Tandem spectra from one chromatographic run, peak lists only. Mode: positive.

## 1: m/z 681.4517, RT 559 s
[
• 681.4529 → 11
• 552.5018 → 7
• 103.0923 → 7
• 102.1294 → 2
• 102.0909 → 100
• 88.0734 → 16
• 60.0439 → 27
]

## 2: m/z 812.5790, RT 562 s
[
• 599.5065 → 16
• 103.8798 → 3
• 102.1417 → 3
• 102.0909 → 100
• 60.0762 → 3
• 60.0438 → 93
]

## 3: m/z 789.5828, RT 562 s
[
• 789.5836 → 19
• 103.0946 → 9
• 102.1290 → 5
• 102.0912 → 100
• 101.0699 → 2
• 61.0478 → 4
• 60.0434 → 25
]

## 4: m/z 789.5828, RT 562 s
[
• 103.0941 → 15
• 102.1414 → 3
• 102.0911 → 85
• 101.0709 → 4
• 61.0474 → 6
• 60.0821 → 4
• 60.0440 → 100
]

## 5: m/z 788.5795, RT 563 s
[
• 788.5790 → 21
• 575.4979 → 2
• 102.1293 → 5
• 102.0913 → 100
• 101.0707 → 4
• 60.0442 → 41
]

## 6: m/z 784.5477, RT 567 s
[
• 102.0913 → 79
• 60.0825 → 4
• 60.0438 → 100
]

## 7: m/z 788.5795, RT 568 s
[
• 788.5780 → 25
• 103.0937 → 3
• 102.1402 → 3
• 102.0912 → 100
• 101.0708 → 4
• 60.0745 → 2
• 60.0441 → 45
]

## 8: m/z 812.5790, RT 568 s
[
• 812.5785 → 13
• 102.1407 → 3
• 102.0912 → 100
• 101.0721 → 11
• 60.0444 → 31
]

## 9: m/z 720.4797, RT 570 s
[
• 720.4841 → 21
• 102.1293 → 5
• 102.0910 → 100
• 101.0713 → 3
• 60.0814 → 5
• 60.0439 → 40
]

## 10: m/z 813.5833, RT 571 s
[
• 813.5889 → 18
• 795.5384 → 2
• 658.5079 → 3
• 103.0928 → 5
• 102.1400 → 3
• 102.1256 → 5
• 102.0911 → 100
• 61.0470 → 7
• 60.0440 → 49
]

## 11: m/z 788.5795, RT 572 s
[
• 788.5784 → 17
• 103.0962 → 2
• 102.1404 → 3
• 102.0913 → 100
• 101.0699 → 2
• 60.0441 → 35
]

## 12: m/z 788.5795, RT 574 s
[
• 788.5791 → 18
• 102.1411 → 3
• 102.0916 → 100
• 60.0441 → 46
]

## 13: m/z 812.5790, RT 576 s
[
• 812.5831 → 26
• 102.1416 → 3
• 102.0911 → 100
• 60.0835 → 3
• 60.0443 → 71
]

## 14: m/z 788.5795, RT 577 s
[
• 788.5792 → 24
• 102.1292 → 6
• 102.0914 → 100
• 60.0443 → 47
]

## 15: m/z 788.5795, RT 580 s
[
• 788.5832 → 23
• 102.1295 → 5
• 102.0913 → 100
• 60.0832 → 2
• 60.0439 → 54
]

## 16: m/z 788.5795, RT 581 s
[
• 788.5798 → 24
• 103.0942 → 2
• 102.1408 → 4
• 102.0913 → 100
• 60.0826 → 2
• 60.0440 → 58
]

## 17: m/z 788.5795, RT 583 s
[
• 788.5797 → 18
• 102.0915 → 100
• 60.0444 → 34
]

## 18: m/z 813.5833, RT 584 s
[
• 600.5073 → 2
• 103.0948 → 11
• 102.1401 → 3
• 102.0915 → 100
• 61.0487 → 3
• 60.0826 → 4
• 60.0444 → 90
]

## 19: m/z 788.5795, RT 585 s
[
• 788.5798 → 19
• 102.0911 → 100
• 60.0439 → 45
]

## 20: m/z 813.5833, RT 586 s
[
• 813.5833 → 22
• 103.0932 → 16
• 102.1403 → 3
• 102.0907 → 100
• 61.0481 → 3
• 60.0439 → 46
]

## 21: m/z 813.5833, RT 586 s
[
• 103.0940 → 10
• 102.1397 → 2
• 102.0907 → 85
• 88.0742 → 2
• 61.0467 → 7
• 60.0821 → 3
• 60.0440 → 100
]

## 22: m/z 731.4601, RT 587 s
[
• 731.4602 → 100
• 663.3450 → 2
• 619.4727 → 2
• 597.4876 → 3
• 476.2255 → 3
• 475.3309 → 1
• 475.2191 → 32
• 461.2097 → 2
• 453.2384 → 16
• 451.2181 → 11
• 449.2057 → 3
• 429.2393 → 6
• 395.1942 → 6
• 325.2086 → 13
• 301.2114 → 32
• 299.1958 → 2
• 198.9711 → 2
• 196.9951 → 3
• 156.9645 → 22
• 134.9790 → 5
• 124.9362 → 2
• 71.0860 → 4
]

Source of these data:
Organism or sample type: Thapsia garganica
Preparation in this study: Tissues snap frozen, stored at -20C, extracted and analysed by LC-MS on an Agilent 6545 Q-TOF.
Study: Thapsia Chemical Defense
Keywords: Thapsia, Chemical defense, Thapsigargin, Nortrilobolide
